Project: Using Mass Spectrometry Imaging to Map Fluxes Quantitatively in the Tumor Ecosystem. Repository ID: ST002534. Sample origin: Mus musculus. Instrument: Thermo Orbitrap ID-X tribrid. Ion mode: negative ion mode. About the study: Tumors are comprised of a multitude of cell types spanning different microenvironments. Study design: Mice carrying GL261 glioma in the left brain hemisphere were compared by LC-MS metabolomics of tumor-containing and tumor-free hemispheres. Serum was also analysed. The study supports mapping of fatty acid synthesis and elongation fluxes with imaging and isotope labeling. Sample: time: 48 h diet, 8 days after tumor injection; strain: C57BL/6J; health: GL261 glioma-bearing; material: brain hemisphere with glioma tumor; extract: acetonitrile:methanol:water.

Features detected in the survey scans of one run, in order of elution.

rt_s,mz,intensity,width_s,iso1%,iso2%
492,613.152,4.2e3,8,-,-
492,92.025,4.1e3,8,-,-
492,621.179,4.0e3,10,-,-
492,612.150,3.9e3,8,-,-
492,307.577,3.5e3,8,-,-
492,74.025,3.4e3,15,-,-
492,611.145,3.0e3,8,-,-
492,622.182,2.8e3,8,40,-
492,206.039,2.4e3,8,-,-
492,256.906,2.3e3,10,-,-
492,207.042,2.0e3,8,-,-
492,307.075,1.9e3,12,-,-
494,282.954,3.6e4,8,29,20
494,79.957,2.2e4,13,-,-
494,285.964,1.5e4,13,-,-
494,401.051,1.4e4,8,-,-
494,372.902,9.5e3,10,-,-
494,406.068,7.2e3,6,-,-
494,392.876,6.1e3,6,-,-
494,360.950,5.2e3,10,-,-
494,270.926,4.9e3,8,-,-
494,252.934,4.8e3,10,-,-
494,194.937,4.7e3,15,-,-
494,118.942,4.1e3,10,-,-
494,174.938,4.0e3,10,-,-
494,294.907,3.7e3,10,-,-
494,363.959,3.1e3,11,-,-
494,252.915,2.7e3,8,-,-
494,261.073,2.4e3,10,-,-
494,356.990,2.0e3,12,-,-
494,97.960,1.8e3,10,-,-
496,86.974,5.6e3,10,-,-
496,470.872,2.1e3,8,-,-
498,196.923,3.6e4,9,-,-
498,96.970,1.5e4,27,-,-
498,79.957,6.9e3,8,-,-
498,314.882,4.0e3,8,-,-
500,97.960,7.6e3,8,-,-
500,98.955,6.7e3,13,-,-
500,195.927,6.1e3,8,-,-
500,173.494,6.0e3,23,-,-
500,196.932,4.7e3,9,-,-
500,94.989,2.9e3,34,-,-
500,527.892,1.9e3,17,-,-
502,174.953,3.7e4,13,-,-
502,94.990,2.7e4,11,-,-
502,91.021,1.2e4,9,-,-
502,176.926,1.1e4,8,-,-
502,138.936,1.0e4,11,-,-
502,191.020,9.7e3,8,-,-
502,98.964,7.2e3,8,-,-
502,448.891,7.1e3,9,-,-
502,726.799,6.6e3,44,-,-
502,272.918,3.5e3,11,-,-
504,264.943,3.1e4,8,22,13
504,267.953,1.2e4,8,-,-
504,166.054,6.0e3,9,-,-
504,106.965,4.5e3,17,-,-
504,274.921,3.9e3,13,-,-
504,174.948,3.2e3,15,-,-
504,374.865,2.6e3,9,-,-
504,158.925,2.2e3,9,-,-
504,156.939,2.2e3,9,-,-
504,242.932,2.0e3,25,-,-
504,274.929,1.8e3,13,-,-
505,214.937,2.7e4,80,10,13
505,176.961,1.6e4,53,-,-
505,350.911,9.8e3,21,-,-
505,342.939,9.7e3,8,34,-
505,392.877,9.6e3,23,-,-
505,169.985,6.8e3,9,-,-
505,345.950,6.4e3,8,-,-
505,702.853,6.1e3,21,-,-
505,173.496,6.0e3,17,-,-
505,372.891,5.1e3,13,-,-
505,374.868,4.4e3,21,-,-
505,726.788,4.3e3,32,-,-
505,167.979,4.2e3,8,-,-
505,550.827,4.1e3,19,-,-
505,168.982,3.5e3,8,-,-
505,549.853,3.2e3,17,-,-
505,374.879,2.6e3,17,-,-
505,256.948,2.5e3,21,-,-
505,360.951,2.5e3,9,-,-
505,77.970,2.1e3,13,-,-
507,196.939,3.1e4,32,-,-
507,175.960,1.3e4,27,-,-
507,372.904,1.2e4,13,-,-
507,78.957,4.5e3,8,-,-
507,702.842,3.6e3,25,-,-
507,254.923,3.2e3,8,-,-
507,200.953,2.9e3,72,-,-
507,234.920,2.3e3,23,-,-
507,75.009,2.2e3,19,-,-
507,278.028,1.8e3,8,-,-
509,95.980,8.1e3,21,-,-
509,87.009,5.3e3,8,-,-
509,83.025,4.4e3,8,-,-
509,92.026,3.1e3,19,-,-
509,112.012,3.1e3,11,-,-
509,113.015,2.7e3,6,-,-
509,275.018,2.5e3,8,-,-
509,626.843,2.5e3,21,-,-
509,450.983,2.0e3,9,-,-
511,111.009,1.3e4,8,-,-
511,99.926,3.4e3,8,-,-
511,450.874,1.8e3,11,-,-
511,548.851,1.8e3,28,-,-
513,86.974,8.3e3,15,-,-
513,617.985,3.6e3,9,-,-
513,448.040,3.3e3,11,43,-
513,443.023,2.4e3,9,-,-
513,87.004,2.1e3,17,-,-
513,446.033,2.1e3,11,-,-
513,158.925,2.0e3,9,-,-
513,74.991,1.9e3,21,-,-
513,93.010,1.8e3,25,-,-
515,112.012,1.7e4,11,-,-
515,85.030,6.1e3,86,-,-
515,447.033,3.2e3,11,-,-
515,549.845,2.3e3,31,-,-
515,86.033,2.3e3,11,-,-
515,77.970,2.2e3,25,-,-
517,113.015,1.1e4,9,-,-
517,87.009,8.5e3,17,-,-
517,197.040,7.5e3,15,-,-
517,173.496,5.3e3,15,-,-
517,114.019,4.7e3,8,-,-
517,93.019,3.7e3,19,-,-
517,148.040,2.9e3,25,-,-
517,106.965,2.5e3,19,-,-
517,88.012,2.5e3,11,-,-
517,118.918,2.4e3,32,-,-
519,83.025,5.2e3,17,-,-
519,99.926,4.8e3,29,-,-
519,175.025,2.8e3,11,-,-
521,207.015,2.0e4,11,7,-
521,92.022,6.7e3,25,-,-
521,174.964,4.1e3,8,-,-
521,78.961,3.6e3,8,-,-
521,75.009,3.0e3,15,-,-
521,724.823,2.7e3,63,-,-
521,78.962,2.6e3,11,-,-
521,174.967,2.1e3,15,-,-
521,158.925,1.9e3,13,-,-
523,194.906,9.3e3,19,-,-
523,99.020,2.9e3,23,-,-
523,121.029,2.5e3,23,-,-
524,177.004,1.2e4,8,15,-
524,88.040,7.0e3,23,-,-
524,117.019,5.7e3,8,-,-
524,80.965,2.8e3,33,-,-
524,209.049,2.6e3,6,-,-
524,91.040,2.6e3,29,-,-
524,162.893,2.5e3,8,-,-
524,538.861,2.4e3,27,-,-
524,74.025,2.3e3,19,-,-
526,221.030,2.7e4,12,8,-
526,96.970,1.3e4,10,-,-
526,205.035,8.8e3,12,-,-
526,91.031,6.6e3,13,-,-
526,117.929,4.8e3,8,-,-
526,154.947,4.0e3,10,-,-
526,130.087,3.9e3,36,-,-
526,93.019,3.3e3,10,-,-
526,351.312,2.5e3,12,-,-
526,210.052,2.4e3,8,-,-
526,212.059,2.3e3,10,-,-
526,114.934,1.9e3,13,-,-
528,177.004,2.9e4,8,6,-
528,133.014,2.8e4,12,-,-
528,161.009,8.0e3,8,-,-
528,517.964,6.1e3,12,49,-
528,100.986,4.5e3,25,-,-
528,98.025,3.8e3,25,-,-
528,179.056,1.9e3,13,-,-
530,345.009,2.9e4,12,-,-
530,339.992,2.6e4,12,-,-
530,340.995,2.5e4,12,-,-
530,514.955,7.7e3,10,-,-
530,168.991,6.9e3,12,-,-
530,170.496,5.5e3,12,-,-
530,251.041,4.6e3,17,-,-
530,514.950,4.5e3,12,-,-
530,162.893,4.1e3,15,-,-
530,516.962,3.9e3,10,-,-
530,169.492,3.5e3,10,-,-
530,172.001,3.5e3,12,-,-
530,156.895,2.6e3,17,-,-
530,170.997,2.4e3,21,-,-
530,189.004,2.2e3,12,-,-
530,158.893,2.0e3,21,-,-
532,350.914,1.8e4,25,-,-
532,520.975,5.5e3,12,-,-
532,515.959,4.3e3,10,-,-
532,121.041,3.4e3,21,-,-
532,159.894,2.5e3,12,-,-
532,93.009,2.0e3,32,-,-
532,164.895,1.8e3,15,-,-
534,158.950,7.7e3,27,-,-
